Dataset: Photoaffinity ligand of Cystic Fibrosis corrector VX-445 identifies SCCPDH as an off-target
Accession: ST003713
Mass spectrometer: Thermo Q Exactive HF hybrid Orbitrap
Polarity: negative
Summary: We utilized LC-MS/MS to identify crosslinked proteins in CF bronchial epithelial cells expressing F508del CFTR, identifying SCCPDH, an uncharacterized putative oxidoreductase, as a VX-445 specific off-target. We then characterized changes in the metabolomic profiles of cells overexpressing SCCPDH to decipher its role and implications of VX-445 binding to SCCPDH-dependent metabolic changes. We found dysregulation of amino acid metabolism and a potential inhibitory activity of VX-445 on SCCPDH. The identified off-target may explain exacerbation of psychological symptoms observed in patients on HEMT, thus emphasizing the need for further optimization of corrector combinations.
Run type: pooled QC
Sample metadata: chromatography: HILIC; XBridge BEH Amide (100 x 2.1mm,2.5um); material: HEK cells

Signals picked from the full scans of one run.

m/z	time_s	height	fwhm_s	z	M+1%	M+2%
285.126	89	4.3e4	3	-	-	-
495.028	89	4.3e4	7	-	-	-
513.019	89	4.3e4	10	-	-	-
210.884	89	4.0e4	3	-	-	-
491.017	89	3.9e4	4	-	-	-
750.531	89	3.9e4	5	-	-	-
287.084	89	3.6e4	3	-	-	-
452.279	89	3.3e4	4	-	-	-
173.046	89	3.3e4	3	-	-	-
534.321	89	3.3e4	3	-	-	-
429.018	89	3.2e4	22	-	-	-
212.881	89	3.1e4	2	-	-	-
762.567	89	3.0e4	4	-	-	-
450.263	89	2.9e4	3	-	-	-
403.122	89	2.8e4	4	-	-	-
159.066	89	2.2e5	6	1	8	-
224.803	89	1.4e5	4	-	-	-
431.016	89	8.6e4	4	-	-	-
241.072	89	7.6e4	4	2	32	-
115.076	89	7.2e4	4	-	-	-
538.316	89	7.0e4	4	-	-	-
434.990	89	5.2e4	4	-	-	-
379.002	89	4.3e4	22	-	-	-
415.003	89	4.2e4	19	-	-	-
747.568	89	4.1e4	4	1	51	-
397.012	89	3.9e4	22	-	-	-
466.997	89	3.8e4	7	-	-	-
316.739	89	3.5e4	2	-	-	-
477.038	89	3.2e4	5	-	-	-
427.040	89	3.2e4	5	-	-	-
346.996	89	3.1e4	19	-	-	-
526.258	89	3.1e4	3	-	-	-
132.867	89	2.1e5	19	-	-	-
399.010	89	1.2e5	4	-	-	-
226.801	89	1.0e5	3	-	-	-
417.001	89	8.6e4	4	-	-	-
413.026	89	6.8e4	4	-	-	-
334.997	89	6.3e4	10	-	-	-
445.031	89	5.8e4	5	-	-	-
409.013	89	4.9e4	5	-	-	-
427.004	89	4.8e4	5	-	-	-
411.009	89	4.1e4	21	-	-	-
441.019	89	3.7e4	9	-	-	-
365.006	89	3.5e4	38	-	-	-
382.997	89	3.5e4	21	-	-	-
522.284	89	3.2e4	3	-	-	-
361.011	89	3.1e4	53	-	-	-
473.026	89	2.9e4	12	-	-	-
126.904	90	9.1e4	8	-	-	-
524.299	90	8.9e4	4	1	32	-
115.039	90	6.3e4	7	-	-	-
394.998	90	4.8e4	4	-	-	-
362.992	90	4.1e4	4	-	-	-
267.009	90	3.6e4	20	-	-	-
350.991	90	3.3e4	22	-	-	-
412.989	90	2.8e4	5	-	-	-
599.321	90	1.9e5	4	1	31	-
367.003	90	9.6e4	5	-	-	-
381.019	90	7.5e4	7	-	-	-
349.013	90	6.6e4	15	-	-	-
597.306	90	6.5e4	4	1	33	-
171.012	90	5.8e4	4	-	-	-
377.006	90	4.7e4	18	-	-	-
395.034	90	2.8e4	12	-	-	-
165.019	90	1.3e5	12	-	-	-
307.112	90	9.0e4	4	1	21	-
199.007	90	5.0e4	4	-	-	-
571.289	90	3.2e4	3	-	-	-
123.901	90	2.9e4	4	-	-	-
201.076	92	8.2e4	17	-	-	-
145.086	92	3.8e4	13	-	-	-
96.970	92	2.9e4	21	-	-	-
240.911	93	3.1e4	8	-	-	-
162.838	93	9.8e4	6	-	-	-
121.029	94	4.6e4	14	-	-	-
160.841	94	9.4e4	7	-	-	-
143.071	95	8.8e4	9	-	-	-
164.835	95	3.5e4	5	-	-	-
145.050	95	2.1e5	7	-	-	-
106.041	96	1.1e5	2	-	-	-
157.050	96	3.6e4	6	-	-	-
131.071	99	2.2e5	7	1	8	-
241.989	99	3.7e4	3	-	-	-
117.055	99	2.3e5	4	1	5	-
106.041	99	1.4e5	1	-	-	-
101.024	100	1.8e5	4	-	-	-
501.037	100	3.0e4	21	-	-	-
465.018	101	4.3e4	46	-	-	-
109.040	101	3.2e4	7	-	-	-
742.541	102	6.8e4	7	1	55	-
415.021	102	4.4e4	30	-	-	-
341.004	102	8.4e4	63	-	-	-
164.035	102	7.0e4	5	-	-	-
337.029	102	4.2e4	25	-	-	-
165.055	102	4.1e4	5	-	-	-
326.989	102	3.3e4	69	-	-	-
223.020	102	3.1e4	18	-	-	-
245.102	102	1.7e5	6	-	-	-
797.606	102	8.3e4	9	-	-	-
700.530	102	4.2e4	7	-	-	-
831.597	102	4.2e4	12	1	73	-
805.581	103	8.9e4	11	-	-	-
790.598	103	4.0e4	15	-	-	-
185.962	103	3.7e4	3	-	-	-
750.530	103	2.9e4	9	-	-	-
355.020	103	7.0e4	49	-	-	-
226.994	103	6.5e4	21	-	-	-
134.046	103	5.5e4	17	-	-	-
391.002	103	5.5e4	40	-	-	-
320.998	103	4.2e4	50	-	-	-
331.002	103	3.5e4	27	-	-	-
172.097	103	3.4e4	5	-	-	-
73.029	103	1.0e5	4	-	-	-
830.594	103	8.2e4	12	-	-	-
716.525	103	7.4e4	7	1	49	-
804.578	103	1.9e5	12	-	-	-
215.092	103	5.0e4	6	-	-	-
744.556	103	4.6e4	8	1	49	-
71.014	103	3.3e4	8	-	-	-
806.585	103	3.2e4	12	-	-	-
257.005	103	3.2e4	10	-	-	-
315.008	104	3.4e4	27	-	-	-
391.290	104	3.0e4	4	-	-	-
419.032	104	4.4e4	14	-	-	-
199.170	104	2.9e4	3	-	-	-
203.092	104	2.9e4	6	-	-	-
323.014	104	8.1e4	47	-	-	-
469.030	104	4.7e4	23	-	-	-
243.078	104	4.7e4	8	-	-	-
371.015	104	4.1e4	37	-	-	-
497.025	104	3.5e4	28	-	-	-
144.923	104	2.9e4	12	-	-	-
231.081	105	6.5e4	4	-	-	-
451.003	105	4.8e4	19	-	-	-
87.045	105	4.6e4	6	-	-	-
385.011	105	3.9e4	19	-	-	-
324.993	105	3.8e4	15	-	-	-
515.015	105	3.4e4	37	-	-	-
95.025	105	3.3e4	9	-	-	-
519.028	105	3.3e4	19	-	-	-
129.019	105	8.8e4	7	-	-	-
125.060	105	3.8e4	5	-	-	-
219.087	105	3.5e4	6	-	-	-
323.107	105	3.5e4	4	-	-	-
243.087	105	3.4e4	6	-	-	-
230.988	105	3.4e4	14	-	-	-
369.035	105	3.3e4	16	-	-	-
251.131	105	3.0e4	3	-	-	-
83.025	106	1.9e5	5	-	-	-
187.061	106	1.5e5	6	1	14	-
199.007	106	5.7e4	4	-	-	-
455.014	106	5.4e4	22	-	-	-
231.087	106	4.6e4	4	-	-	-
273.098	106	4.3e4	5	-	-	-
124.991	106	3.7e4	6	-	-	-
252.994	106	3.7e4	5	-	-	-
171.011	106	1.1e5	4	-	-	-
99.045	106	4.5e4	4	-	-	-
331.022	106	3.8e4	12	-	-	-
528.273	106	3.0e4	3	-	-	-
255.026	106	2.9e4	18	-	-	-
187.941	106	1.0e5	9	-	-	-
553.213	106	9.9e4	3	1	35	-
503.194	106	9.8e4	5	1	28	-
146.057	106	8.8e4	5	-	-	-
170.987	106	6.9e4	41	-	-	-
285.001	106	6.8e4	7	-	-	-
229.072	106	4.4e4	6	-	-	-
495.028	106	4.2e4	14	-	-	-
483.009	106	3.8e4	38	-	-	-
154.992	106	3.7e4	41	-	-	-
347.016	106	3.4e4	12	-	-	-
197.093	106	3.2e4	5	-	-	-
452.999	106	3.1e4	16	-	-	-
142.992	106	2.9e4	17	-	-	-
281.070	107	1.3e5	6	-	-	-
345.018	107	1.0e5	6	-	-	-
202.087	107	9.2e4	4	-	-	-
246.082	107	4.8e4	4	-	-	-
190.993	107	3.5e4	32	-	-	-
403.002	107	3.4e4	20	-	-	-
430.996	107	3.0e4	31	-	-	-
747.568	107	1.0e5	5	-	-	-
115.003	107	1.0e5	6	-	-	-
313.081	107	8.6e4	8	-	-	-
317.006	107	6.8e4	13	-	-	-
368.999	107	6.0e4	28	-	-	-
487.021	107	4.7e4	28	-	-	-
289.012	107	4.4e4	24	-	-	-
432.027	107	4.4e4	5	-	-	-
413.006	107	4.3e4	22	-	-	-
447.027	107	3.8e4	23	-	-	-
363.028	107	3.7e4	10	-	-	-
211.105	107	3.7e4	4	-	-	-
308.089	107	3.7e4	6	-	-	-
84.951	107	3.5e4	5	-	-	-
479.016	107	3.0e4	17	-	-	-
343.070	107	2.8e4	4	-	-	-
545.025	107	2.8e4	13	-	-	-
481.013	107	4.9e4	9	-	-	-
